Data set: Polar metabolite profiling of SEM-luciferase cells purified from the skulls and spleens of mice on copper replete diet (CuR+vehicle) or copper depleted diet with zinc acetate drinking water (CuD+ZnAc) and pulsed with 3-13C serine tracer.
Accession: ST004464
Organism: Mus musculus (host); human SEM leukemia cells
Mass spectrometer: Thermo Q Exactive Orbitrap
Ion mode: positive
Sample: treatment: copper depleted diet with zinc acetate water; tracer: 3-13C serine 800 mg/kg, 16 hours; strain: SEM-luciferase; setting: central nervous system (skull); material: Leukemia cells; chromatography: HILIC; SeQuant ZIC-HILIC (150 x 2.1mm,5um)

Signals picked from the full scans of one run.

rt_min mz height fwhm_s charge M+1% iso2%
7.60 444.031 4.2e6 23 - - -
7.60 499.026 3.2e6 23 - - -
7.60 285.037 3.0e6 23 - - -
7.60 501.023 2.6e6 21 - - -
7.60 707.042 2.4e6 21 - - -
7.60 393.030 2.1e6 22 - - -
7.60 391.034 2.0e6 24 - - -
7.60 442.034 1.8e6 21 - - -
7.60 158.153 1.6e6 33 - - -
7.60 721.021 1.4e6 22 - - -
7.60 395.025 1.1e6 21 - - -
7.60 554.023 9.2e5 19 - - -
7.60 605.027 8.5e5 14 - - -
7.62 338.327 9.9e6 23 1 24 4
7.62 448.025 3.6e6 21 - - -
7.62 177.043 3.2e6 24 - - -
7.62 179.040 3.2e6 25 - - -
7.62 233.072 1.5e6 10 - - -
7.62 450.021 1.4e6 22 - - -
7.62 210.059 1.4e6 22 - - -
7.62 177.039 1.2e6 17 - - -
7.62 362.067 1.1e6 13 - - -
7.62 495.032 1.0e6 21 - - -
7.62 389.037 8.9e5 23 - - -
7.64 212.093 1.7e7 30 1 8 5
7.64 74.096 1.0e7 30 1 5 -
7.64 102.054 7.5e6 15 - - -
7.64 174.039 6.9e6 24 1 7 -
7.64 110.071 3.0e6 7 - - -
7.64 203.065 1.5e6 10 - - -
7.64 307.054 1.0e6 24 - - -
7.66 120.065 3.9e7 10 1 4 1
7.66 132.065 2.9e7 14 1 5 1
7.66 125.075 6.5e6 9 - - -
7.66 74.060 3.4e6 10 - - -
7.66 410.051 2.0e6 16 1 18 -
7.66 107.065 9.5e5 11 - - -
7.66 124.999 8.5e5 15 - - -
7.68 132.076 1.2e8 15 1 5 -
7.68 156.076 4.7e7 14 1 7 -
7.68 165.087 4.2e7 14 - - -
7.68 441.137 2.0e7 14 1 21 3
7.68 118.079 7.5e6 11 1 3 -
7.68 164.084 1.7e6 14 - - -
7.68 184.072 1.6e6 14 - - -
7.68 133.073 1.3e6 16 - - -
7.68 86.060 1.0e6 16 - - -
7.68 270.140 9.6e5 31 - - -
7.68 259.100 8.8e5 15 - - -
7.68 499.186 8.7e5 10 1 31 -
7.68 347.042 8.4e5 10 - - -
7.70 258.102 2.7e8 14 1 9 1
7.70 102.127 4.2e6 23 1 9 -
7.70 114.054 8.0e5 19 - - -
7.74 457.278 1.3e6 24 - - -
7.74 129.065 9.7e5 18 - - -
7.74 146.165 8.6e5 33 - - -
7.78 90.055 2.4e7 9 - - -
7.78 118.086 1.4e7 24 - - -
7.80 139.122 8.0e6 228 - - -
7.80 280.082 2.0e6 14 - - -
7.81 355.052 4.0e6 24 1 18 -
7.83 90.055 3.0e7 13 1 4 -
7.83 444.354 2.0e6 23 - - -
7.83 358.055 8.8e5 24 - - -
7.85 94.062 2.3e6 17 - - -
7.85 83.060 1.6e6 154 - - -
7.89 184.180 8.1e5 28 - - -
7.91 115.123 8.0e5 134 - - -
7.99 370.033 1.7e6 9 1 19 -
7.99 315.068 1.2e6 12 - - -
8.03 221.000 1.5e6 9 - - -
8.06 104.107 4.0e7 23 1 6 -
8.06 131.053 3.5e6 6 - - -
8.06 128.017 2.6e6 5 - - -
8.06 136.061 2.5e6 37 1 16 -
8.06 170.057 1.0e6 13 - - -
8.08 348.054 3.3e7 14 1 17 4
8.08 319.050 9.2e5 53 1 11 -
8.10 148.073 1.0e6 22 - - -
8.10 249.102 1.0e6 40 - - -
8.10 292.104 9.0e5 10 - - -
8.10 204.042 8.6e5 56 - - -
8.10 203.065 8.5e5 5 - - -
8.12 147.076 1.2e8 23 - - -
8.12 333.072 5.3e7 52 1 14 4
8.12 336.076 1.2e7 52 1 10 5
8.12 664.082 1.0e7 13 1 32 13
8.12 84.044 5.3e6 9 - - -
8.12 192.049 4.4e6 28 - - -
8.12 148.003 4.3e6 15 - - -
8.12 101.071 1.7e6 23 - - -
8.12 112.086 7.9e5 6 - - -
8.12 73.076 7.9e5 8 - - -
8.14 126.021 9.2e7 15 1 3 4
8.14 251.030 4.5e6 10 1 7 10
8.14 144.982 2.9e6 30 - - -
8.14 167.048 2.1e6 15 - - -
8.14 108.011 8.6e5 16 - - -
8.14 143.048 8.3e5 15 - - -
8.16 123.055 2.9e6 17 1 10 -
8.16 552.066 7.9e5 21 1 34 -
8.18 368.063 8.1e6 21 1 14 3
8.18 148.079 7.4e6 23 1 12 -
8.18 232.077 8.6e5 20 - - -
8.18 324.078 8.1e5 26 - - -
8.20 233.072 1.6e6 24 - - -
8.20 394.057 1.2e6 26 1 13 -
8.22 351.039 7.8e5 26 1 19 -
8.24 133.060 1.5e6 7 - - -
8.27 177.039 1.5e7 25 1 7 -
8.27 141.018 3.5e6 17 - - -
8.27 194.065 2.9e6 25 - - -
8.31 365.087 1.3e6 21 - - -
8.31 398.991 9.6e5 30 - - -
8.33 104.107 3.7e7 22 1 6 -
8.35 361.040 7.6e6 26 1 14 -
8.35 177.086 2.1e6 32 1 10 -
8.35 473.090 1.6e6 13 1 13 -
8.35 216.060 1.3e6 14 - - -
8.37 338.327 4.3e6 29 1 26 3
8.37 217.079 3.8e6 11 1 11 -
8.37 373.019 3.0e6 26 - - -
8.37 378.064 2.8e6 29 - - -
8.37 199.020 2.6e6 26 - - -
8.37 360.044 2.0e6 29 - - -
8.37 129.018 1.5e6 25 - - -
8.37 95.012 1.2e6 25 - - -
8.37 276.062 9.5e5 22 - - -
8.37 276.989 9.0e5 24 - - -
8.39 189.086 8.4e5 11 - - -
8.43 263.080 1.4e6 10 1 12 -
8.45 383.020 9.4e6 25 1 14 -
8.45 382.023 2.4e6 23 - - -
8.45 158.153 1.4e6 17 1 10 -
8.47 133.060 1.4e7 10 1 4 -
8.47 134.044 9.8e6 8 1 5 -
8.47 191.065 1.4e6 18 - - -
8.47 87.055 1.2e6 10 - - -
8.47 116.034 1.1e6 10 - - -
8.47 206.064 8.1e5 28 - - -
8.48 88.039 3.5e6 6 - - -
8.48 393.083 1.5e6 16 - - -
8.48 347.056 8.2e5 15 - - -
8.50 294.073 9.2e5 11 - - -
8.52 375.022 4.7e6 31 1 24 10
8.52 102.127 3.6e6 16 1 7 -
8.52 416.045 2.6e6 32 1 30 14
8.52 551.038 2.0e6 20 1 28 -
8.52 281.052 1.0e6 70 1 20 16
8.52 247.086 9.8e5 13 - - -
8.54 293.088 2.2e8 13 1 10 2
8.54 160.060 6.0e6 13 1 6 -
8.56 84.044 2.0e7 6 1 5 -
8.56 508.077 1.1e6 13 - - -
8.58 148.065 2.5e6 13 - - -
8.58 346.004 9.6e5 23 - - -
8.60 171.076 4.5e6 15 1 8 -
8.62 148.060 5.4e8 13 1 0 1
8.62 130.049 1.1e8 14 1 6 1
8.62 149.063 3.3e7 13 1 2 1
8.62 102.054 1.9e7 13 1 5 -
8.62 491.069 1.9e7 14 1 25 12
8.62 154.074 1.0e7 13 - - -
8.62 507.044 6.8e6 13 - - -
8.62 74.096 4.8e6 8 - - -
8.62 136.063 2.5e6 13 - - -
8.62 131.033 1.3e6 13 - - -
8.62 440.056 1.2e6 11 1 31 -
8.64 315.055 1.0e8 15 1 19 14
8.64 629.093 6.4e6 10 1 47 34
8.64 331.031 3.7e6 15 1 14 -
8.64 76.039 2.8e6 15 - - -
8.64 513.048 2.4e6 15 1 30 15
8.64 100.112 2.0e6 59 - - -
8.64 645.070 1.3e6 10 1 46 24
8.64 317.070 1.2e6 17 - - -
8.64 346.045 8.5e5 14 - - -
8.66 462.094 1.9e7 10 1 30 14
8.66 337.035 6.5e6 14 1 18 13
8.66 478.069 2.3e6 9 1 24 -
8.66 713.039 1.3e6 9 1 35 26
8.66 484.073 1.2e6 11 1 37 -
8.66 148.108 1.0e6 15 - - -
8.66 651.075 8.4e5 11 1 51 -
8.68 498.103 4.9e6 13 - - -
8.68 353.006 1.0e6 13 - - -
8.73 106.049 3.4e6 16 - - -
8.73 110.057 1.7e6 14 - - -
8.73 499.105 1.3e6 13 - - -
8.73 530.089 1.3e6 10 1 29 -
8.75 315.067 4.8e7 18 1 10 -
8.75 167.154 1.7e6 443 - - -
8.75 331.040 1.4e6 18 1 19 -
8.77 184.072 1.6e8 49 1 6 1
8.77 216.060 8.8e6 13 1 8 -
8.77 221.000 1.0e6 31 - - -
8.77 124.999 9.2e5 30 - - -
8.79 410.051 1.5e6 15 1 16 -
8.79 367.120 1.4e6 13 1 17 -
